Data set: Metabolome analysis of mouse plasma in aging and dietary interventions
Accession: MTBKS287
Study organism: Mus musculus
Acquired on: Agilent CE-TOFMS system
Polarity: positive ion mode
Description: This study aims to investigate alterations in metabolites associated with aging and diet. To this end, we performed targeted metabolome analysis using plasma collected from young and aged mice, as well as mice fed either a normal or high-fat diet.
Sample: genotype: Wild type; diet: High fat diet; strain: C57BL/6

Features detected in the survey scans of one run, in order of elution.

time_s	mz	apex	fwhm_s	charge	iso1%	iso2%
835	130.157	3.8e3	5	-	-	-
835	68.072	2.8e3	5	-	-	-
837	68.997	6.1e3	21	-	-	-
838	309.169	9.0e3	5	-	-	-
838	165.059	4.4e3	9	-	-	-
838	87.081	2.6e3	23	-	-	-
838	55.037	1.1e4	7	-	-	-
840	133.040	9.0e3	3	-	-	-
840	65.836	1.2e4	10	-	-	-
840	66.005	8.6e3	4	-	-	-
840	67.025	3.2e3	6	-	-	-
841	66.029	8.6e3	5	-	-	-
841	425.213	6.0e3	4	-	-	-
842	116.996	5.6e3	12	-	-	-
844	69.000	5.1e3	5	-	-	-
845	66.823	3.6e3	7	-	-	-
846	66.380	6.3e3	7	-	-	-
846	151.095	3.8e3	9	-	-	-
847	97.170	9.1e3	16	-	-	-
847	87.042	4.5e3	1535	-	-	-
847	83.149	3.2e3	39	-	-	-
847	385.291	2.7e3	31	-	-	-
848	116.986	5.1e3	7	-	-	-
848	165.063	4.3e3	15	-	-	-
848	117.010	2.9e3	5	-	-	-
849	425.220	7.2e3	19	-	-	-
850	67.026	3.3e3	5	-	-	-
850	425.213	6.9e3	11	-	-	-
850	68.016	4.1e3	5	-	-	-
851	67.181	3.1e3	7	-	-	-
852	151.088	4.1e3	11	-	-	-
852	377.323	3.1e3	7	-	-	-
854	184.170	1.3e4	5	-	-	-
854	134.997	5.9e3	143	-	-	-
854	116.996	5.7e3	12	-	-	-
854	162.990	4.9e3	30	-	-	-
854	135.026	3.0e3	6	-	-	-
854	93.049	3.2e3	5	-	-	-
854	297.239	2.7e3	9	-	-	-
855	66.300	6.9e3	5	-	-	-
855	93.053	3.0e3	13	-	-	-
856	66.785	3.9e3	8	-	-	-
856	224.151	1.1e4	5	-	-	-
856	112.039	2.9e3	5	-	-	-
857	66.691	4.4e3	6	-	-	-
858	67.186	3.4e3	7	-	-	-
860	66.296	7.4e3	6	-	-	-
860	97.172	3.9e3	7	-	-	-
861	67.025	3.1e3	7	-	-	-
862	151.095	4.0e3	39	-	-	-
862	182.033	2.8e3	33	-	-	-
863	66.408	5.8e3	7	-	-	-
863	311.254	4.6e3	22	-	-	-
864	425.212	6.5e3	3	1	30	-
864	116.986	4.4e3	9	-	-	-
864	66.752	3.8e3	9	-	-	-
864	67.214	3.1e3	5	-	-	-
865	66.615	4.5e3	7	-	-	-
865	68.019	4.2e3	10	-	-	-
865	97.170	3.9e3	4	-	-	-
866	107.073	4.2e3	9	-	-	-
867	55.037	1.1e4	10	-	-	-
867	66.024	9.0e3	7	-	-	-
868	68.998	5.7e3	89	-	-	-
868	66.775	3.8e3	5	-	-	-
868	125.039	3.0e3	152	-	-	-
868	66.874	3.7e3	5	-	-	-
869	66.277	7.3e3	5	-	-	-
870	68.022	3.7e3	11	-	-	-
870	107.069	3.5e3	3	-	-	-
870	135.027	2.6e3	9	-	-	-
871	66.493	5.2e3	3	-	-	-
872	243.187	2.9e3	7	-	-	-
873	66.380	6.2e3	6	-	-	-
873	66.917	3.5e3	11	-	-	-
874	97.171	4.1e3	175	-	-	-
874	66.343	6.6e3	7	-	-	-
875	66.865	3.5e3	5	-	-	-
875	243.182	3.0e3	5	-	-	-
876	67.002	3.3e3	11	-	-	-
877	425.219	6.7e3	17	-	-	-
878	243.187	3.2e3	7	2	31	-
878	182.033	2.9e3	30	-	-	-
879	87.079	2.6e3	21	-	-	-
880	66.160	1.3e4	5	-	-	-
881	65.818	1.2e4	8	-	-	-
881	68.023	3.9e3	10	-	-	-
882	66.024	8.9e3	5	-	-	-
882	66.253	7.8e3	6	-	-	-
883	66.714	4.1e3	4	-	-	-
883	68.075	2.8e3	6	-	-	-
884	67.243	2.9e3	4	-	-	-
886	66.394	6.0e3	4	-	-	-
886	202.480	3.7e3	5	-	-	-
887	65.958	9.4e3	12	-	-	-
887	107.069	3.9e3	5	-	-	-
888	153.030	6.6e3	77	-	-	-
888	162.990	6.0e3	67	1	18	-
888	116.996	5.5e3	15	-	-	-
889	66.648	4.3e3	7	-	-	-
890	66.230	8.2e3	11	-	-	-
890	66.253	7.8e3	5	-	-	-
890	67.389	2.6e3	9	-	-	-
890	66.028	8.7e3	3	-	-	-
893	425.220	6.7e3	5	-	-	-
894	68.021	4.0e3	14	-	-	-
895	425.213	6.9e3	8	-	-	-
897	487.358	3.4e3	206	-	-	-
898	151.095	4.2e3	4	-	-	-
899	55.037	1.1e4	30	-	-	-
900	66.874	3.6e3	7	-	-	-
900	297.239	2.6e3	15	-	-	-
900	116.996	5.4e3	7	-	-	-
900	64.018	4.0e3	192	-	-	-
903	66.160	1.3e4	4	-	-	-
904	66.375	6.4e3	7	-	-	-
904	116.986	4.2e3	5	-	-	-
904	182.038	2.7e3	15	-	-	-
906	67.030	3.1e3	7	-	-	-
906	75.080	6.2e3	515	-	-	-
907	68.017	3.7e3	7	-	-	-
907	385.291	2.6e3	39	-	-	-
907	67.351	2.6e3	7	-	-	-
908	311.254	4.6e3	28	-	-	-
908	457.353	3.2e3	255	-	-	-
910	297.245	2.6e3	9	-	-	-
910	83.149	2.6e3	26	-	-	-
911	64.980	3.0e3	7	-	-	-
912	66.160	1.3e4	13	-	-	-
912	107.072	3.8e3	35	-	-	-
912	93.049	3.1e3	20	-	-	-
912	216.197	3.9e3	5	-	-	-
912	84.959	2.8e3	7	-	-	-
913	116.986	5.0e3	7	-	-	-
913	66.625	4.5e3	4	-	-	-
914	66.879	3.7e3	3	-	-	-
915	66.277	7.2e3	4	-	-	-
915	311.261	4.2e3	4	-	-	-
916	67.204	3.0e3	7	-	-	-
916	87.080	2.6e3	35	-	-	-
918	93.053	3.0e3	17	-	-	-
918	297.239	2.7e3	3	-	-	-
918	66.029	8.5e3	3	-	-	-
920	66.794	3.9e3	6	-	-	-
920	67.247	2.8e3	3	-	-	-
922	68.021	4.2e3	8	-	-	-
922	244.098	3.3e3	5	-	-	-
922	93.049	3.0e3	5	-	-	-
922	116.996	5.3e3	6	-	-	-
923	66.559	4.8e3	7	-	-	-
923	135.027	2.9e3	11	-	-	-
923	68.080	2.6e3	6	-	-	-
924	66.160	1.3e4	5	-	-	-
924	311.254	4.7e3	29	-	-	-
924	165.063	4.6e3	116	-	-	-
924	107.069	3.7e3	5	-	-	-
924	67.361	2.6e3	6	-	-	-
926	66.375	6.1e3	3	-	-	-
926	425.219	7.0e3	114	-	-	-
927	66.841	3.7e3	6	-	-	-
928	65.996	9.1e3	15	-	-	-
928	66.582	4.6e3	9	-	-	-
929	107.072	3.9e3	21	-	-	-
929	182.033	2.8e3	22	-	-	-
929	297.245	2.6e3	12	-	-	-
931	66.230	7.9e3	7	-	-	-
934	297.239	2.8e3	6	-	-	-
935	55.037	1.1e4	7	-	-	-
936	65.986	9.2e3	7	-	-	-
936	67.276	2.8e3	4	-	-	-
937	66.160	1.3e4	11	-	-	-
937	66.747	3.9e3	9	-	-	-
938	66.898	3.4e3	7	-	-	-
938	66.277	7.3e3	11	-	-	-
938	68.076	2.6e3	5	-	-	-
939	311.260	4.5e3	7	-	-	-
939	67.025	3.1e3	5	-	-	-
939	87.080	2.6e3	19	-	-	-
940	116.996	5.4e3	15	-	-	-
940	66.244	7.9e3	7	-	-	-
940	66.846	3.5e3	3	-	-	-
942	165.058	4.6e3	6	-	-	-
942	297.245	2.8e3	24	-	-	-
944	55.037	1.1e4	5	-	-	-
944	68.021	4.1e3	19	-	-	-
946	68.998	5.8e3	107	-	-	-
946	135.023	2.9e3	3	-	-	-
947	67.030	3.2e3	5	-	-	-
948	66.024	9.1e3	5	-	-	-
948	134.997	5.9e3	28	-	-	-
949	66.230	8.2e3	6	-	-	-
950	66.756	3.9e3	9	-	-	-
950	67.021	3.2e3	8	-	-	-
951	107.063	5.6e3	5	-	-	-
951	240.145	4.4e3	7	-	-	-
952	153.035	6.0e3	7	-	-	-
952	385.291	2.6e3	24	-	-	-
953	55.037	1.0e4	5	-	-	-
954	66.926	3.2e3	3	-	-	-
955	153.030	6.1e3	5	-	-	-
955	66.681	4.4e3	8	-	-	-
955	246.210	3.8e3	11	-	-	-
955	66.973	3.1e3	9	-	-	-
956	162.995	4.1e3	29	-	-	-
958	252.180	6.7e3	5	-	-	-
958	72.081	5.6e3	4	-	-	-
958	83.149	2.6e3	7	-	-	-
960	87.080	2.7e3	11	-	-	-
962	93.052	3.1e3	66	-	-	-
963	153.030	6.6e3	8	-	-	-
964	135.022	3.0e3	5	-	-	-
965	297.239	2.7e3	9	-	-	-
968	65.968	9.4e3	7	-	-	-
968	116.996	5.5e3	5	-	-	-
968	55.037	1.0e4	7	-	-	-
968	68.019	4.3e3	16	-	-	-
970	182.033	3.1e3	41	-	-	-
970	151.095	4.1e3	103	-	-	-
970	258.210	3.3e3	5	-	-	-
970	93.049	2.9e3	5	-	-	-
972	83.149	2.8e3	7	-	-	-
974	133.035	1.0e4	156	-	-	-
974	162.990	5.4e3	24	-	-	-
974	67.332	2.6e3	7	-	-	-
975	64.979	2.6e3	5	-	-	-
976	66.653	4.4e3	6	-	-	-
976	66.794	3.8e3	5	-	-	-
976	67.181	3.3e3	5	-	-	-
980	116.986	4.6e3	8	-	-	-
982	153.035	5.8e3	11	-	-	-
982	68.023	4.1e3	5	-	-	-
982	97.211	2.6e3	5	-	-	-
983	183.216	2.6e3	7	-	-	-
984	66.319	7.0e3	5	-	-	-
984	130.086	2.9e3	6	-	-	-
984	66.281	7.7e3	5	-	-	-
985	55.037	1.1e4	28	-	-	-
986	83.149	2.7e3	19	-	-	-
987	316.287	3.3e3	483	-	-	-
988	107.069	3.8e3	19	-	-	-
988	266.200	3.6e3	5	-	-	-
988	86.098	2.6e3	7	-	-	-
991	65.930	9.7e3	8	-	-	-
991	67.266	2.7e3	5	-	-	-
993	66.719	4.2e3	10	-	-	-
994	68.016	4.4e3	4	-	-	-
994	66.931	3.2e3	6	-	-	-
996	66.160	1.3e4	4	-	-	-
997	66.366	6.3e3	5	-	-	-
999	65.850	1.2e4	7	-	-	-
999	66.437	5.9e3	10	-	-	-
1001	153.030	6.5e3	39	-	-	-
1002	69.056	8.1e3	251	-	-	-
1002	116.996	5.7e3	19	-	-	-
1002	66.479	5.5e3	5	-	-	-
1002	162.995	3.8e3	20	-	-	-
1002	134.997	4.8e3	21	-	-	-
1003	66.206	8.8e3	5	-	-	-
1003	107.072	3.5e3	25	-	-	-
1003	93.049	3.0e3	5	-	-	-
1003	67.351	2.6e3	5	-	-	-
1004	66.230	8.3e3	12	-	-	-
1004	302.198	5.7e3	7	-	-	-
1004	182.032	2.7e3	9	-	-	-
1005	162.990	4.6e3	14	-	-	-
1006	311.260	4.0e3	4	-	-	-
1008	65.869	1.1e4	5	-	-	-
1009	66.160	1.3e4	7	-	-	-
1009	66.526	5.2e3	7	-	-	-
1010	66.000	9.0e3	4	-	-	-
1010	93.052	3.1e3	21	-	-	-
1011	65.799	1.3e4	5	-	-	-
1011	66.446	5.6e3	9	-	-	-
1012	107.069	3.8e3	5	-	-	-
1012	66.855	3.4e3	7	-	-	-
1013	66.230	8.3e3	6	-	-	-
1015	65.949	9.4e3	3	-	-	-
1015	311.254	4.7e3	60	-	-	-
1015	64.980	3.0e3	5	-	-	-
1015	182.033	2.9e3	18	-	-	-
1016	385.291	2.6e3	17	-	-	-
1016	83.149	2.7e3	19	-	-	-
1017	134.997	5.2e3	16	-	-	-
1017	162.991	4.1e3	8	-	-	-
1018	66.719	3.9e3	8	-	-	-
1018	182.038	2.9e3	5	-	-	-
1018	135.027	2.7e3	11	-	-	-
1019	66.596	4.8e3	8	-	-	-
1019	68.023	3.9e3	5	-	-	-
1020	87.084	2.6e3	6	-	-	-
1022	68.072	2.6e3	7	-	-	-
1022	425.213	6.7e3	6	-	-	-
1022	64.983	2.7e3	6	-	-	-
1024	153.035	5.6e3	10	-	-	-
1025	55.037	1.1e4	11	-	-	-
1025	297.245	2.8e3	19	-	-	-
1026	66.253	7.8e3	7	-	-	-
1026	107.073	3.5e3	17	-	-	-
1026	67.242	3.1e3	3	-	-	-
1026	151.095	4.3e3	33	-	-	-
1028	151.056	8.3e3	5	-	-	-
1028	152.053	3.5e3	7	-	-	-
1029	169.058	4.8e3	7	-	-	-
1030	130.051	3.5e3	7	-	-	-
1032	65.869	1.1e4	4	-	-	-
1032	135.002	5.5e3	5	-	-	-
1032	66.728	4.0e3	7	-	-	-
1032	67.025	3.2e3	8	-	-	-
1034	93.049	3.0e3	6	-	-	-
1034	66.964	3.2e3	5	-	-	-
1035	66.160	1.3e4	5	-	-	-
1036	162.991	6.3e3	15	1	18	-
1036	84.962	3.3e3	199	-	-	-
1036	116.996	6.0e3	57	-	-	-
1037	67.171	3.6e3	7	-	-	-
1038	117.087	1.1e4	4	-	-	-
1038	425.220	6.6e3	23	-	-	-
1038	66.921	3.3e3	7	-	-	-
1039	66.559	4.9e3	7	-	-	-
1040	55.037	1.1e4	17	-	-	-
1041	182.033	3.0e3	19	-	-	-
1044	68.021	4.1e3	13	-	-	-
1044	67.304	2.8e3	4	-	-	-
1045	66.253	8.2e3	5	-	-	-
1045	377.329	3.4e3	130	-	-	-
1045	129.034	3.1e3	815	-	-	-
1046	66.324	6.9e3	5	-	-	-
1046	425.212	6.2e3	7	-	-	-
1046	107.072	3.6e3	26	-	-	-
1046	67.190	3.4e3	5	-	-	-
1046	67.332	2.7e3	5	-	-	-
1048	311.254	4.7e3	54	1	22	-
1049	104.071	5.7e3	6	-	-	-
1050	134.997	4.8e3	21	-	-	-
1050	162.990	4.2e3	7	-	-	-
1050	68.996	5.2e3	12	-	-	-
1051	64.985	2.7e3	6	-	-	-
1052	153.035	5.9e3	8	-	-	-
1052	162.078	4.3e3	6	-	-	-
1052	162.995	3.8e3	9	-	-	-
1052	147.076	3.3e3	23	-	-	-
1054	241.035	6.7e3	7	-	-	-
1055	297.245	2.6e3	28	-	-	-
1056	68.020	4.0e3	13	-	-	-
1056	66.879	3.5e3	7	-	-	-
1056	67.007	3.1e3	8	-	-	-
1056	68.071	2.9e3	18	-	-	-
1056	83.149	2.6e3	21	-	-	-
1056	135.026	2.8e3	21	-	-	-
1057	67.204	3.0e3	5	-	-	-
1059	137.046	1.2e4	7	-	-	-
1060	67.323	2.7e3	8	-	-	-
1061	97.171	5.5e3	116	-	-	-
1061	93.052	3.2e3	48	-	-	-
1061	97.202	3.2e3	3	-	-	-
1062	65.869	1.1e4	7	-	-	-
1063	66.818	4.0e3	5	-	-	-
1064	151.095	3.9e3	23	-	-	-
1064	66.024	8.8e3	7	-	-	-
1066	167.087	9.6e3	5	1	11	-
1066	66.695	4.3e3	5	-	-	-
1067	165.063	5.2e3	20	-	-	-
1067	162.990	4.7e3	14	-	-	-
1067	182.038	3.0e3	10	-	-	-
1068	153.030	6.8e3	38	-	-	-
1068	66.912	3.5e3	3	-	-	-
1068	67.313	2.8e3	8	-	-	-
1070	66.502	5.3e3	5	-	-	-
1070	107.072	3.4e3	8	-	-	-
1071	162.995	4.1e3	10	-	-	-
1071	68.020	4.1e3	9	-	-	-
1071	182.032	3.0e3	8	-	-	-
1072	288.262	6.4e3	41	-	-	-
1072	66.813	3.9e3	5	-	-	-
1074	376.235	5.1e3	7	-	-	-
1074	66.615	4.6e3	6	-	-	-
1074	151.095	4.3e3	47	-	-	-
1074	107.072	3.4e3	8	-	-	-
1075	425.219	7.2e3	26	-	-	-
1076	67.162	3.5e3	4	-	-	-
1076	67.270	2.9e3	4	-	-	-
1076	267.228	2.7e3	11	-	-	-
1076	64.980	2.9e3	5	-	-	-
1078	66.024	8.7e3	5	-	-	-
1078	68.023	4.0e3	6	-	-	-
1078	87.080	2.6e3	5	-	-	-
1078	297.245	2.6e3	10	-	-	-
1079	66.870	3.5e3	8	-	-	-
1079	67.299	2.6e3	5	-	-	-
1080	153.030	6.9e3	11	-	-	-
1080	66.785	3.7e3	8	-	-	-
1080	107.069	4.1e3	10	-	-	-
1080	83.149	2.7e3	5	-	-	-
1082	67.002	3.1e3	8	-	-	-
1082	55.037	1.1e4	15	-	-	-
1082	66.483	5.5e3	5	-	-	-
1083	67.026	3.3e3	6	-	-	-
1083	135.027	2.6e3	4	-	-	-
1084	66.662	4.4e3	4	-	-	-
1085	257.148	4.9e3	7	-	-	-
